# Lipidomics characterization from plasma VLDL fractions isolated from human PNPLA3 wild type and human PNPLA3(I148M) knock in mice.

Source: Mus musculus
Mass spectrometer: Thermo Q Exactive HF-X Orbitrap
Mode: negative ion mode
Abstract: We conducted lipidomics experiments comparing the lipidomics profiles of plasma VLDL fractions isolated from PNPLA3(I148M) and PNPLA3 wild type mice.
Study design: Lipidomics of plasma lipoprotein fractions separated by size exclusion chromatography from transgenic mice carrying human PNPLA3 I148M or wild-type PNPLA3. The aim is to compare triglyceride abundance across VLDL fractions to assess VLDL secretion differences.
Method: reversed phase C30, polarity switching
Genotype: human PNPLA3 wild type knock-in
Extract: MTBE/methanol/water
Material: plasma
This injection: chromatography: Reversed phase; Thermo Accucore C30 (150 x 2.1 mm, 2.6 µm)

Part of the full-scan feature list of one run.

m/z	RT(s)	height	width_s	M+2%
270.1211	1523	1.0e5	6	-
311.1478	1523	1.0e5	6	-
336.9423	1523	1.0e5	6	-
473.2119	1523	9.9e4	5	-
566.9035	1523	9.6e4	5	-
387.1641	1523	9.5e4	12	-
370.1848	1523	9.0e4	4	-
484.1780	1523	8.8e4	4	-
261.9141	1523	8.6e4	3	-
262.9122	1523	8.1e4	5	-
268.9075	1523	7.6e4	5	-
323.1477	1523	7.6e4	4	-
345.1034	1523	7.3e4	8	-
391.8718	1523	6.6e4	5	-
249.1189	1523	6.2e4	22	-
439.1565	1524	1.5e5	6	-
259.1050	1524	1.5e5	10	-
398.1796	1524	8.9e4	8	-
361.1848	1524	7.4e4	7	-
493.8202	1524	6.6e4	5	-
260.9164	1524	1.3e5	9	-
441.2224	1524	1.2e5	6	-
385.1471	1524	9.9e4	12	-
245.0891	1524	9.8e4	9	-
412.8528	1524	8.3e4	4	-
343.9951	1524	7.2e4	6	-
492.8991	1524	4.5e4	8	-
288.9367	1525	1.7e5	6	-
272.9595	1525	1.5e5	7	-
356.9242	1525	1.1e5	7	-
276.9735	1525	9.3e4	5	-
315.1790	1525	7.8e4	7	-
223.9784	1525	7.3e4	4	-
219.8782	1526	1.1e5	5	-
288.1402	1526	9.5e4	14	-
287.0693	1526	8.5e4	5	-
357.1167	1526	7.1e4	5	-
235.9331	1526	6.5e4	7	-
301.8890	1528	1.2e5	12	-
303.8871	1528	8.0e4	12	-
250.9812	1530	1.8e5	4	-
248.9973	1530	1.3e5	33	-
237.9304	1530	1.1e5	9	-
229.9374	1531	1.3e5	23	-
285.9090	1531	1.1e5	9	-
414.1251	1531	4.6e4	7	-
248.9493	1533	1.0e5	8	-
224.8799	1533	5.0e4	14	-
253.1443	1533	4.9e4	11	-
248.7300	1533	4.8e4	18	-
202.9179	1533	6.4e4	24	-
299.9191	1535	1.9e5	4	-
237.9308	1535	1.5e5	5	-
209.9264	1535	1.2e5	5	-
220.8774	1535	1.1e5	6	-
216.8795	1535	9.8e4	13	-
224.9080	1535	9.7e4	7	-
239.9029	1535	9.4e4	8	-
221.8787	1535	8.8e4	13	-
218.8777	1535	6.1e4	13	-
560.8770	1535	5.5e4	9	-
248.8291	1536	4.4e4	27	-
249.0019	1537	1.3e5	25	-
267.0680	1537	4.9e4	25	-
301.1636	1538	4.7e4	21	-
287.0697	1539	4.4e4	7	-
249.0093	1541	6.4e4	14	-
576.8639	1541	5.5e4	23	-
544.8476	1542	5.1e4	13	-
203.0599	1544	1.1e5	31	-
226.9178	1544	5.4e4	16	-
612.8356	1544	4.4e4	18	-
233.1256	1545	1.4e5	21	-
272.8990	1545	6.8e4	39	-
638.8353	1545	5.3e4	20	-
217.8654	1546	1.5e5	5	-
303.9138	1546	1.3e5	4	-
227.8941	1546	1.3e5	4	-
348.8594	1546	1.1e5	3	-
434.8723	1546	8.8e4	19	-
570.8473	1547	7.9e4	16	-
301.1137	1548	7.9e4	22	-
275.8796	1548	5.0e4	10	-
248.9053	1549	1.7e5	8	-
502.8601	1553	9.8e4	21	-
372.9018	1554	1.9e5	27	-
440.8894	1554	1.4e5	20	-
414.8900	1554	5.2e4	8	-
508.8766	1555	6.8e4	35	-
207.8366	1557	1.4e5	5	-
205.8392	1557	1.4e5	5	-
469.7818	1557	1.3e5	7	-
227.8941	1557	1.2e5	8	-
249.0055	1557	1.2e5	8	-
239.9496	1557	1.1e5	8	-
273.0341	1557	1.0e5	10	-
293.8853	1557	9.3e4	8	-
348.8598	1557	6.2e4	9	-
299.9192	1557	5.5e4	11	-
236.9297	1560	1.3e5	11	-
224.9063	1560	6.8e4	12	-
249.0095	1560	5.9e4	13	-
303.9139	1561	1.3e5	6	-
248.9493	1561	7.9e4	16	-
335.8917	1561	4.7e4	9	-
209.9264	1564	6.0e4	11	-
319.8897	1566	6.6e4	17	-
224.9100	1569	5.7e4	9	-
257.9190	1572	6.1e4	19	-
348.8590	1575	1.3e5	7	-
248.9973	1575	9.1e4	25	-
248.8501	1575	7.5e4	54	-
256.8812	1575	6.5e4	55	-
258.8781	1575	6.1e4	32	-
224.9072	1579	5.8e4	10	-
202.9180	1585	1.5e5	71	-
224.9123	1587	4.9e4	8	-
249.0067	1588	6.6e4	4	-
246.8527	1589	6.6e4	124	-
266.9104	1589	5.0e4	64	-
249.0027	1590	8.3e4	13	-
248.9973	1593	7.2e4	11	-
334.8978	1594	4.6e4	35	-
248.9451	1595	7.3e4	8	-
331.9728	1595	4.3e4	6	-
249.0058	1596	8.6e4	9	-
248.9052	1597	1.3e5	7	-
248.9492	1600	7.8e4	6	-
352.8542	1600	8.4e4	9	-
225.8970	1602	7.4e4	5	-
215.8683	1602	4.4e4	5	-
249.0023	1605	8.0e4	9	-
326.8658	1607	4.5e4	15	-
324.8690	1610	4.6e4	51	-
248.9449	1613	8.5e4	7	-
348.8577	1613	4.5e4	12	-
303.9140	1616	4.9e4	30	-
214.8791	1616	4.8e4	36	-
248.9385	1617	8.0e4	9	-
248.9494	1618	7.3e4	11	-
745.6113	1619	4.4e4	27	-
514.8937	1622	4.6e4	22	-
248.9053	1623	2.0e5	13	-
249.0021	1623	1.0e5	8	-
253.0827	1624	4.4e4	67	-
248.9445	1626	1.0e5	11	-
248.9973	1629	9.2e4	26	-
260.9161	1633	4.4e4	41	-
248.9496	1634	6.6e4	7	-
348.8573	1635	4.5e4	5	-
440.8890	1639	4.5e4	8	-
212.9789	1640	4.5e4	128	-
446.9064	1646	4.7e4	111	-
372.9017	1647	5.0e4	12	-
384.9358	1649	4.7e4	32	-
284.9429	1652	4.9e4	10	-
248.9494	1653	1.0e5	24	-
249.0098	1655	5.9e4	9	-
335.8915	1657	4.9e4	21	-
224.9115	1659	9.1e4	20	-
248.8503	1659	7.0e4	27	-
248.7299	1660	5.2e4	11	-
225.8973	1662	5.9e4	4	-
226.8009	1662	5.7e4	102	-
237.9306	1662	4.5e4	26	-
229.0078	1664	7.5e4	81	-
250.9808	1664	5.5e4	67	-
267.9194	1665	4.3e4	20	-
438.8076	1665	4.3e4	7	-
212.9647	1666	5.3e4	44	-
232.9320	1667	5.5e4	17	-
384.9358	1669	4.5e4	20	-
225.8971	1670	1.0e5	4	-
303.9138	1670	4.8e4	16	-
249.0416	1672	1.9e5	6	-
265.0715	1672	5.5e4	42	-
514.8935	1672	4.3e4	15	-
226.9656	1673	5.4e4	66	-
446.9065	1673	4.6e4	15	-
249.0023	1675	1.3e5	21	-
248.7302	1678	5.7e4	40	-
212.9790	1678	4.9e4	16	-
210.8976	1678	4.5e4	18	-
249.9640	1679	4.9e4	56	-
249.0093	1680	6.9e4	9	-
239.9028	1680	5.4e4	38	-
346.9974	1681	4.5e4	16	-
390.8219	1684	5.3e4	15	-
243.0603	1684	4.3e4	15	-
326.9038	1686	4.9e4	8	-
229.9977	1686	4.4e4	39	-
281.0836	1688	5.3e4	25	-
225.8972	1688	4.7e4	16	-
394.8912	1688	4.4e4	11	-
481.9235	1688	5.3e4	61	-
260.9161	1689	5.5e4	86	-
348.8826	1689	4.8e4	9	-
446.9065	1689	4.3e4	7	-
348.8573	1691	5.3e4	13	-
267.9192	1692	4.6e4	15	-
